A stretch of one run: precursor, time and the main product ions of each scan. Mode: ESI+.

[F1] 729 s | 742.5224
109.0972,8% 112.1192,11% 137.0480,7% 179.1006,8% 184.0764,12% 185.0720,17% 206.1302,8% 211.9795,7% 221.1588,10% 239.1017,9% 251.0129,10% 251.1288,9% 263.1290,7% 279.1938,10% 280.1501,10% 282.9735,6% 309.1285,9% 327.1762,12% 330.1642,10% 362.2721,6% 370.2715,6% 393.2786,7% 482.3186,9% 487.3787,7% 630.4585,7% 631.3858,6% 653.9695,6% 659.5187,10% 713.9942,9% 725.6053,6% 738.4804,5% 739.3879,6% 739.4912,11% 739.5479,8% 742.5232,100%

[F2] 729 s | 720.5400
184.0769,15% 203.1259,3% 225.0676,3% 232.1337,5% 260.1313,3% 278.1365,12% 280.1489,3% 324.1443,12% 377.2418,3% 390.2575,9% 407.2929,3% 431.4012,3% 436.2727,13% 437.2677,6% 454.2787,5% 496.2887,16% 497.2974,8% 502.3922,5% 504.3964,3% 521.3199,3% 548.3896,15% 581.5012,3% 583.5143,5% 590.3297,3% 607.3786,4% 608.4114,56% 608.4896,3% 609.4137,25% 610.4126,5% 610.4675,3% 660.4989,4% 679.4765,5% 706.4777,3% 717.5386,5% 718.7275,3% 720.5431,100%

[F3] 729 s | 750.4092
101.0714,4% 123.0463,5% 135.0839,5% 164.0054,4% 175.1120,4% 195.0662,4% 203.1809,4% 235.1324,5% 237.0735,6% 281.1464,4% 311.1688,3% 331.2723,4% 349.2505,4% 352.2495,4% 361.2737,4% 380.3228,3% 388.2864,4% 409.3121,4% 426.3206,7% 437.3243,3% 510.4490,4% 585.3984,4% 681.5422,5% 704.4641,4% 708.5379,5% 709.3770,100% 710.3866,60% 711.3805,50% 711.9316,4% 712.3812,24% 713.3807,3% 713.9388,4% 746.6037,3% 747.5616,5% 748.5313,10% 748.6052,4%

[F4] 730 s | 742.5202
125.0207,8% 181.0919,7% 184.0722,49% 222.1597,9% 237.0908,8% 262.1348,8% 269.2189,5% 280.1654,7% 287.1650,7% 299.3160,6% 439.1928,8% 464.3287,6% 491.2182,6% 491.2893,7% 510.4230,8% 537.4847,9% 566.3551,9% 587.4097,8% 607.2726,6% 613.6164,6% 630.4084,6% 660.5168,6% 683.5045,6% 703.4642,7% 739.4935,9% 740.4908,8% 742.5173,100%

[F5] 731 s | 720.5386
139.0895,3% 140.0358,3% 157.1059,3% 184.0701,5% 201.1641,3% 234.1485,3% 234.1784,3% 248.1385,3% 258.1053,3% 267.1141,3% 278.1415,7% 324.1397,3% 338.1565,3% 353.2305,6% 364.2687,3% 365.1800,4% 390.2639,8% 391.2666,3% 426.2410,3% 436.2643,4% 437.2815,3% 438.2710,3% 455.2851,5% 496.2821,5% 497.2902,5% 502.3886,5% 548.3883,9% 549.3987,3% 590.5124,3% 608.4131,35% 609.4199,12% 610.4123,3% 634.4614,3% 680.4675,4% 717.5392,3% 720.5395,100%

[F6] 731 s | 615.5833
133.0851,5% 139.0644,5% 165.0799,5% 177.1158,5% 180.0546,8% 182.0504,8% 182.9606,6% 217.0747,6% 235.1654,5% 267.1167,10% 293.0330,6% 295.1199,6% 297.1325,6% 335.0023,6% 361.1619,7% 361.2695,5% 371.1970,6% 379.1653,5% 447.3036,8% 483.2722,10% 545.4590,7% 577.5061,6% 613.3425,8% 613.4883,8% 615.5790,100%

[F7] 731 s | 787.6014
143.0193,3% 149.0708,3% 164.0060,3% 182.0863,3% 184.0740,100% 185.0715,11% 191.0703,3% 261.1779,3% 281.1662,3% 287.1937,3% 297.0905,3% 302.1754,3% 305.2021,3% 306.2074,4% 351.2199,3% 353.1846,3% 371.1102,3% 385.1584,3% 522.3673,6% 547.4132,3% 560.3048,4% 562.3997,3% 588.4260,4% 600.5003,7% 618.4297,4% 673.4374,3% 732.5089,3% 782.5556,3% 784.5157,3% 784.5669,12% 784.6896,3% 785.3490,4% 785.4651,4% 785.5405,3% 785.5847,5% 787.6013,8%

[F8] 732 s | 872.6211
115.1093,4% 117.9600,4% 125.0959,3% 173.1518,6% 184.0658,6% 236.1326,5% 243.1744,7% 258.2257,4% 289.2339,3% 290.1438,5% 323.1158,4% 351.2057,5% 362.1550,5% 378.1549,6% 415.2686,4% 454.2382,4% 505.3379,4% 511.3098,4% 512.3248,3% 545.3888,3% 572.4354,5% 699.4691,3% 747.4738,4% 748.4862,3% 756.5483,3% 758.4711,5% 760.4381,3% 803.4276,3% 806.5748,5% 808.5914,8% 811.7483,4% 812.5847,5% 813.6105,3% 870.5997,22% 872.6197,100%

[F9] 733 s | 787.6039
117.0573,5% 124.0852,5% 125.0101,6% 146.9812,4% 184.0743,100% 185.0740,10% 186.0681,4% 186.0854,6% 205.0849,5% 225.0735,4% 266.2607,4% 268.1732,6% 269.0985,4% 303.2697,4% 321.2073,7% 321.2559,4% 330.3083,4% 335.1649,7% 336.1461,4% 341.0169,5% 349.2016,6% 355.0535,4% 367.2136,7% 409.2150,5% 445.1134,5% 505.3405,4% 529.2735,4% 548.3124,6% 600.4963,5% 618.4565,4% 724.4974,4% 724.5396,5% 754.9128,4% 783.5735,10% 784.5729,13% 785.5787,12%

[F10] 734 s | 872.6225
173.1550,3% 233.1716,2% 249.0049,3% 252.1463,3% 255.1237,2% 267.0845,2% 293.0603,3% 313.1362,4% 317.1564,2% 322.2185,3% 323.1058,3% 325.1332,2% 345.1550,3% 362.1670,3% 363.1551,2% 364.1528,2% 378.1676,2% 380.1689,5% 381.1793,4% 418.1844,3% 420.2283,2% 429.2875,2% 458.1962,2% 473.3483,2% 510.2985,2% 533.4543,3% 539.2939,2% 566.4276,2% 605.4304,2% 633.4550,2% 745.4668,2% 782.5546,2% 812.6088,3% 813.6105,5% 870.6061,19% 872.6223,100%

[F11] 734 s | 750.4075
146.9789,12% 149.0909,6% 175.1296,6% 233.1782,10% 266.2835,6% 276.2308,6% 291.2031,5% 321.1653,8% 356.2882,6% 361.2717,6% 362.2828,6% 375.1348,5% 379.2499,6% 386.2352,5% 387.2841,9% 389.1805,6% 439.0378,5% 445.0492,7% 477.4533,5% 481.2732,7% 508.3342,6% 611.5392,6% 688.5714,6% 704.4424,8% 705.4846,5% 709.3808,100% 710.3806,37% 711.3796,47% 711.4346,8% 712.3733,16% 713.3768,5% 746.5108,6% 747.4832,6% 747.5484,12% 747.6038,10% 748.5208,7%

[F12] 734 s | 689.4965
137.0956,4% 147.0052,4% 166.0735,4% 177.0651,4% 178.0570,4% 184.0729,8% 193.0861,4% 222.0491,5% 226.9657,4% 229.0784,5% 239.0947,7% 260.0829,6% 272.1861,6% 295.1151,6% 340.7124,4% 375.1866,4% 419.3139,4% 470.3743,6% 484.2596,4% 520.2537,4% 563.4247,4% 573.4757,5% 577.3717,14% 578.3726,11% 585.4899,5% 589.5200,4% 619.5082,4% 668.5162,3% 686.5095,6% 687.3759,4% 687.5375,4% 689.4943,100%

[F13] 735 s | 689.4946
123.0417,3% 131.0536,3% 166.0725,3% 191.1021,3% 193.0465,2% 205.1236,4% 215.0417,5% 216.9354,3% 226.9474,2% 238.0856,3% 240.0835,3% 241.0140,2% 241.0742,4% 255.1164,2% 259.0662,3% 295.1247,5% 299.0623,2% 307.1865,3% 309.1712,3% 311.2912,3% 321.1741,2% 339.2845,3% 369.1812,3% 373.2122,3% 465.2440,4% 575.4407,2% 577.3719,18% 578.3708,2% 579.3984,3% 672.4619,3% 687.4397,3% 687.5648,2% 689.4949,100%

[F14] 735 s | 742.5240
97.0623,5% 146.9942,5% 184.0760,17% 207.1763,5% 230.9899,4% 231.0209,6% 255.1529,5% 268.1684,5% 282.0514,3% 283.1151,4% 294.1920,4% 325.3100,4% 336.1990,3% 355.2550,4% 369.1589,4% 379.2843,4% 385.1763,4% 418.3323,5% 424.3306,6% 457.2918,6% 504.5074,4% 521.3267,4% 607.0040,3% 617.0153,4% 632.4038,3% 671.9186,4% 672.6383,4% 674.6014,4% 683.4956,4% 700.2748,4% 738.5328,4% 739.4898,100% 739.6205,4% 740.4957,48% 740.6993,4% 742.5248,78%

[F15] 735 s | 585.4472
95.0853,6% 101.0753,9% 109.1015,8% 125.0964,11% 130.1572,10% 139.1089,7% 189.0122,6% 197.0785,10% 198.1131,6% 217.0084,7% 228.1531,6% 233.1481,9% 237.1148,7% 269.1292,6% 295.1089,8% 308.2917,6% 311.2833,9% 318.2929,5% 328.3311,7% 333.1613,8% 381.1988,8% 384.2090,8% 415.3560,10% 481.2674,9% 499.3647,7% 519.4426,7% 529.3873,9% 530.3848,11% 531.3654,15% 583.4963,8% 585.4487,100%

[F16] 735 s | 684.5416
109.1027,7% 131.0466,8% 150.0676,6% 167.0490,5% 167.0685,6% 191.0736,6% 193.0504,7% 194.9938,6% 195.0966,6% 211.9652,6% 221.0424,26% 222.0463,6% 225.0432,5% 234.0510,6% 239.0539,100% 239.1150,6% 240.0584,8% 255.1229,7% 257.0630,17% 265.0950,7% 293.1372,5% 295.1110,14% 306.9914,6% 307.1826,5% 353.1979,6% 359.0280,6% 365.1838,6% 369.1780,5% 393.2038,6% 425.2523,10% 428.2712,6% 430.0936,9% 455.1730,6% 552.3416,6% 573.4713,8% 682.5677,7%

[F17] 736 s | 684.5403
125.0208,6% 149.0603,34% 150.0622,8% 165.0501,8% 177.0533,32% 193.0460,6% 196.0677,5% 201.0496,6% 211.0580,6% 211.0777,5% 213.0957,5% 219.0238,5% 221.0454,28% 223.0604,9% 223.8579,5% 224.0635,8% 239.0548,100% 239.1086,8% 240.0571,11% 241.0679,9% 251.1241,5% 257.0643,18% 285.1292,7% 297.2733,6% 310.2349,5% 313.1424,9% 323.1498,5% 355.0544,6% 425.2484,22% 429.0857,6% 438.2747,6% 459.4118,6% 497.2693,6% 538.5502,6% 682.5152,7% 682.5780,7%

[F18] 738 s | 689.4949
110.0665,2% 128.0727,2% 150.0654,2% 167.0720,1% 195.0638,1% 210.1158,1% 222.0523,2% 223.0618,6% 237.1819,2% 239.0514,4% 240.0592,5% 241.0727,4% 257.0677,1% 275.0465,2% 293.1827,1% 309.2859,1% 314.1263,2% 335.1185,1% 348.2524,1% 359.2512,1% 397.2377,1% 404.2561,2% 413.3631,1% 447.2360,1% 465.2484,6% 466.2485,5% 467.2628,2% 577.3687,28% 577.6109,1% 578.3641,7% 579.3824,4% 631.4771,1% 632.5002,1% 687.4824,1% 687.6536,1% 689.4973,100%

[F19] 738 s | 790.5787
184.0744,43% 185.0749,6% 187.0778,4% 233.0836,4% 255.2694,5% 288.1981,4% 305.1622,6% 326.1652,3% 333.1968,4% 343.2440,4% 345.1357,5% 348.1735,6% 351.2317,6% 369.2362,4% 392.2513,4% 440.3357,5% 441.3583,5% 459.3515,5% 460.3047,10% 471.2061,4% 505.1165,4% 545.3334,4% 548.3871,5% 572.4342,4% 609.5253,4% 619.4360,4% 651.5161,4% 678.4481,12% 733.4857,4% 734.5220,4% 772.5866,4% 786.6015,11% 787.3686,4% 787.5980,11% 788.5942,7% 790.5755,100%

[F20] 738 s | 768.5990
100.0817,7% 173.1262,7% 184.0728,100% 221.0781,16% 223.0995,7% 228.0844,19% 247.2155,10% 265.0772,17% 267.0920,21% 333.2034,11% 350.1913,27% 368.2048,15% 396.2762,11% 397.2383,8% 424.2668,29% 425.2717,14% 442.2764,10% 443.2793,12% 460.2919,7% 477.3169,8% 480.3273,29% 481.3335,9% 499.3374,10% 504.3286,8% 506.2863,7% 509.4249,7% 554.4023,13% 555.4115,14% 561.5214,7% 582.4030,7% 600.9714,8% 697.4974,8% 697.5612,7% 707.4913,11% 766.5752,11% 768.5880,10%

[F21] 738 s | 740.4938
184.0754,22% 185.0730,5% 186.0773,4% 221.0512,4% 235.0899,5% 243.2402,3% 253.1048,4% 257.2274,8% 269.1349,4% 269.2297,4% 270.9634,5% 272.1813,5% 286.1143,5% 309.1280,3% 329.2554,4% 331.2285,5% 333.2816,6% 355.1978,5% 361.2873,4% 372.2384,3% 393.2182,4% 409.2550,4% 436.2084,4% 461.0366,3% 509.3896,4% 527.3826,4% 548.3886,6% 570.3967,4% 603.5369,4% 630.4102,3% 670.5990,6% 670.6333,6% 671.5989,12% 673.3029,4% 737.6290,6% 740.4976,100%

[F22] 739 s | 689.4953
115.0387,1% 124.0949,1% 165.0533,1% 167.0650,1% 177.0608,1% 181.0465,1% 181.0863,1% 185.0726,1% 195.0636,1% 196.0551,1% 222.0455,1% 222.0825,1% 223.0625,2% 239.0542,1% 241.0609,3% 241.0881,1% 335.2254,1% 353.2013,1% 361.2715,1% 381.1859,1% 393.3279,1% 447.2471,1% 465.2487,6% 466.2552,2% 467.3517,1% 502.3846,1% 521.3020,1% 534.3675,1% 547.4563,1% 577.3682,25% 578.3730,8% 579.3818,1% 592.2919,1% 611.4016,1% 687.4495,1% 689.4950,100%

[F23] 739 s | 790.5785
184.0726,60% 184.1706,4% 185.0758,12% 223.0885,5% 299.0597,6% 305.1508,4% 323.2209,4% 324.2291,6% 334.3277,6% 355.0591,4% 365.2231,4% 395.1652,4% 400.2571,4% 424.2784,4% 441.3941,4% 447.2787,5% 460.3202,4% 462.2973,4% 479.3312,4% 513.2633,4% 531.5048,4% 618.4404,4% 627.5350,4% 628.5297,6% 629.5749,4% 648.4293,5% 679.5589,5% 732.5114,4% 733.5074,5% 745.6189,4% 773.5403,4% 786.6039,11% 787.5800,17% 788.4948,5% 788.5961,9% 790.5809,100%

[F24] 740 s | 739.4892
104.1049,1% 161.1414,1% 168.9735,1% 173.1350,2% 184.0742,14% 184.9538,1% 185.0807,5% 193.0837,1% 196.9955,1% 214.0580,1% 231.1782,1% 237.1107,1% 255.2112,1% 257.2259,2% 258.2303,2% 259.2348,1% 283.2631,1% 296.1595,1% 308.1499,1% 325.2743,1% 330.9763,1% 331.2604,1% 355.1349,1% 381.1591,1% 461.3316,1% 477.3649,1% 493.2698,1% 538.4806,1% 549.3886,1% 558.2162,1% 670.6085,4% 671.6152,1% 671.6641,1% 735.9316,2% 736.5877,1% 739.4902,100%

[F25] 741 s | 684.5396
118.1281,3% 125.0283,4% 149.0585,12% 165.0569,3% 167.0781,4% 168.0801,3% 175.0305,3% 177.0548,13% 178.0636,3% 184.1079,3% 195.0675,6% 201.1145,3% 211.0569,3% 219.1330,3% 221.0456,31% 222.0430,8% 228.9991,4% 239.0551,100% 240.0574,8% 241.0692,3% 252.1273,3% 257.0660,19% 259.1955,3% 267.1373,3% 291.1867,3% 295.1241,9% 297.1312,8% 313.1253,13% 335.2631,3% 358.2384,3% 359.0325,3% 359.0566,3% 369.1935,4% 495.2769,3% 577.3748,5% 613.4727,3%

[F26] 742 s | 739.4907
98.9831,1% 113.0613,1% 155.1146,1% 173.1282,1% 174.1339,1% 184.0734,12% 184.1118,1% 185.0779,4% 186.0754,2% 186.1358,1% 208.1383,1% 233.1961,1% 257.0653,1% 257.2283,1% 257.3161,1% 258.2316,1% 263.1218,1% 278.1441,1% 295.1811,1% 329.2449,1% 333.2981,1% 403.1835,1% 419.3127,1% 452.3473,1% 586.4019,1% 670.6131,4% 671.6216,2% 671.9683,1% 674.9728,1% 675.4698,1% 681.4705,1% 724.5397,1% 735.5703,1% 736.5956,1% 737.5858,1% 739.4913,100%

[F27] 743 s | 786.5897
130.1013,3% 146.9775,11% 164.9908,2% 173.0206,2% 179.0727,2% 184.0741,56% 185.0752,6% 279.0896,4% 299.1151,2% 307.2681,2% 311.0223,2% 336.1475,2% 348.1873,4% 351.2158,2% 354.1801,3% 355.1733,2% 406.2228,2% 424.2809,2% 473.2289,2% 473.3040,2% 524.3911,2% 577.5414,2% 578.5323,4% 579.5260,2% 599.5013,5% 600.5078,6% 604.5475,2% 647.3215,2% 672.4534,3% 674.4926,5% 675.4540,3% 782.5593,5% 783.4877,2% 783.5638,7% 784.5670,18% 786.5854,100%

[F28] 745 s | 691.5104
196.0681,1% 241.0690,1% 465.2416,3% 467.2593,1% 468.2537,1% 577.3715,10% 578.3724,4% 579.3843,13% 580.3858,4% 581.3978,2% 689.4946,52% 691.5114,100%

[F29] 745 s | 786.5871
147.9805,3% 161.0558,2% 181.0822,2% 184.0726,50% 185.0758,10% 207.9427,3% 209.0775,2% 235.1338,2% 238.0692,3% 246.1442,2% 247.1479,2% 281.1003,4% 293.1757,2% 305.2235,2% 309.1776,2% 318.1337,3% 336.1408,6% 337.1456,5% 421.2550,2% 423.2653,3% 562.3273,5% 577.5223,2% 599.4872,5% 600.5082,5% 674.4550,5% 723.4825,7% 724.4984,7% 725.4988,4% 731.4857,2% 782.5663,8% 783.5748,14% 783.6360,2% 784.1342,2% 784.5735,22% 784.9548,2% 786.5851,100%

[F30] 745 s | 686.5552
121.0614,3% 133.0660,2% 149.0605,8% 151.0766,6% 167.0649,2% 169.0510,14% 169.0817,7% 170.0534,3% 179.0367,5% 179.0679,5% 195.0662,22% 196.0670,4% 197.0810,10% 211.0525,2% 213.0774,6% 221.0440,27% 222.0421,5% 223.0586,19% 224.0643,6% 239.0558,28% 240.0569,4% 241.0702,100% 242.0736,9% 257.0636,4% 259.0876,4% 289.0133,3% 295.1188,4% 297.1353,21% 309.1676,2% 313.1277,6% 314.1328,3% 315.1445,7% 316.1461,3% 447.2603,2% 465.2414,4% 577.3750,7%

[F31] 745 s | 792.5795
120.9854,5% 137.0953,4% 146.9872,8% 184.0720,38% 271.1648,4% 285.1858,5% 322.1288,5% 335.1319,4% 348.1794,6% 358.9947,4% 376.1704,5% 394.1866,6% 403.3683,5% 433.2056,4% 506.2918,4% 506.3213,6% 618.4166,5% 651.5186,5% 678.4473,8% 731.1241,4% 731.4849,6% 731.5316,4% 731.6469,4% 733.0033,6% 733.5104,5% 733.6477,5% 758.3201,6% 759.5330,4% 787.0302,4% 787.6108,5% 788.5491,6% 788.5934,5% 789.5402,19% 789.6013,5% 790.5784,100% 792.5797,42%

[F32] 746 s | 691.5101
223.0609,1% 241.0701,3% 242.0727,2% 337.1342,1% 449.2474,1% 465.2495,2% 467.2564,4% 505.3206,1% 577.3711,4% 578.3737,1% 579.3835,17% 580.3917,6% 581.3881,1% 689.4959,21% 691.5093,100%

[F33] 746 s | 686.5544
149.0612,3% 151.0773,11% 167.0710,2% 169.0497,18% 169.0832,2% 179.0683,3% 195.0638,19% 197.0799,17% 198.0874,2% 213.0788,3% 221.0439,17% 222.0449,4% 223.0605,25% 239.0567,22% 240.0585,6% 241.0701,100% 242.0726,11% 243.0710,2% 253.1024,3% 257.0631,5% 259.0820,3% 297.1312,22% 298.1379,4% 313.1227,5% 315.1419,13% 425.2531,6% 427.2690,3% 577.3726,11%

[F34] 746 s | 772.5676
83.0161,3% 138.0719,3% 165.0865,5% 167.1002,3% 169.0864,3% 181.0892,3% 184.0747,13% 198.0862,5% 205.1132,3% 206.1294,3% 207.1389,7% 250.1377,3% 251.0829,3% 267.0830,4% 267.2149,4% 283.0763,4% 285.0998,5% 294.1273,5% 297.3119,4% 322.1319,8% 332.2114,5% 335.2130,23% 336.2279,6% 337.2280,4% 341.1776,3% 391.2812,24% 392.2747,5% 424.2508,4% 432.9643,3% 453.3383,3% 519.3648,6% 575.4186,4% 645.5444,4% 660.4445,5% 769.5797,3% 772.5672,100%

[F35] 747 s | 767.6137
101.0698,15% 146.9867,13% 184.0725,100% 184.1053,9% 185.0782,18% 203.1116,9% 221.0195,9% 249.1287,9% 276.1204,29% 278.1389,87% 279.1346,11% 279.1644,8% 280.1671,8% 296.1490,8% 304.1129,25% 322.1279,81% 323.1252,20% 324.1303,10% 334.2055,9% 339.1482,11% 340.1408,23% 350.1924,14% 374.2712,9% 378.1810,10% 396.2028,11% 424.2737,36% 425.2667,14% 509.3321,8% 554.4023,22% 562.5182,8% 623.4205,8% 645.5422,9% 702.5707,10% 707.4927,13% 721.3946,8% 765.5071,16%

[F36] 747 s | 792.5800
124.0882,12% 125.0890,8% 149.1002,11% 164.9949,7% 184.0743,72% 253.1445,7% 269.1033,8% 297.1017,13% 321.2201,7% 329.1592,13% 349.1832,10% 371.1040,8% 382.1926,11% 439.7855,8% 460.3279,7% 484.3656,8% 506.2948,7% 543.2174,7% 552.5056,8% 554.5269,7% 609.4945,7% 627.5413,8% 645.6476,6% 676.8394,8% 679.4356,6% 680.4669,12% 707.4478,7% 731.5538,12% 733.5165,6% 733.6034,9% 788.4142,9% 788.5345,12% 788.6024,21% 789.5513,43% 790.5772,100% 792.5707,35%

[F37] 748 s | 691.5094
169.0446,1% 223.0678,1% 241.0697,1% 242.0749,2% 465.2470,2% 467.2640,2% 577.3726,5% 578.3868,1% 579.3825,12% 580.3837,3% 581.3897,1% 582.3825,1% 689.4934,19% 691.5092,100%

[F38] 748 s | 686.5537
121.0640,3% 141.0522,3% 151.0732,11% 152.0821,4% 167.0713,3% 169.0490,29% 169.0842,7% 170.0524,5% 179.0362,5% 179.0706,5% 195.0642,18% 196.0695,4% 197.0815,30% 198.0842,4% 211.0600,3% 213.0826,3% 221.0433,35% 222.0479,3% 223.0589,28% 225.0635,2% 239.0552,18% 241.0699,100% 242.0762,20% 257.0646,5% 259.0800,9% 295.1131,5% 297.1324,16% 313.1316,4% 314.1288,2% 315.1444,11% 371.2065,4% 577.3647,15% 578.3649,2% 579.3842,3%

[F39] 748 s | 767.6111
131.0677,8% 169.0471,14% 184.0736,64% 185.0799,9% 215.2012,8% 223.0682,12% 242.0546,8% 250.1384,10% 276.1200,7% 278.1392,64% 279.1412,9% 294.1333,18% 304.1117,17% 312.1445,8% 320.1248,8% 322.1288,100% 323.1270,13% 324.1376,8% 334.1941,10% 340.1376,14% 350.1905,8% 376.3251,7% 378.1884,18% 393.0616,7% 397.2027,15% 426.2710,9% 508.3360,12% 535.0162,8% 551.5060,7% 554.4057,32% 578.3512,8% 627.5221,8% 638.4813,10% 765.5128,10% 765.5779,10% 767.6223,8%

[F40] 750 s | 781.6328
146.9831,44% 169.0498,10% 174.9478,4% 184.0744,9% 243.1509,4% 244.1327,22% 246.1525,22% 264.1229,4% 274.1512,5% 290.1401,27% 291.1406,10% 292.1569,6% 308.1452,5% 316.1124,7% 318.1288,13% 334.1263,8% 335.1270,9% 336.1436,100% 337.1497,13% 354.1540,6% 355.1550,4% 392.2076,26% 393.2090,8% 410.2169,6% 442.2354,6% 577.5219,21% 578.5247,5% 599.4901,20% 600.5067,10% 645.5367,6% 672.4501,6% 674.4839,5% 723.4991,29% 724.5035,15% 725.4934,5% 778.5737,8%

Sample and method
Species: Homo sapiens
Mass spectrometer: maXis
Preparation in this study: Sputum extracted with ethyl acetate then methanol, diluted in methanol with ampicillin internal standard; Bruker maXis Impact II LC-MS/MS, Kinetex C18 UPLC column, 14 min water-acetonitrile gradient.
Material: sputum
Clinical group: cystic fibrosis
Extract: ethyl acetate and methanol
Method: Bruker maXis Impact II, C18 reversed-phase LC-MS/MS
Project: Longitudinal CF Sputum Samples
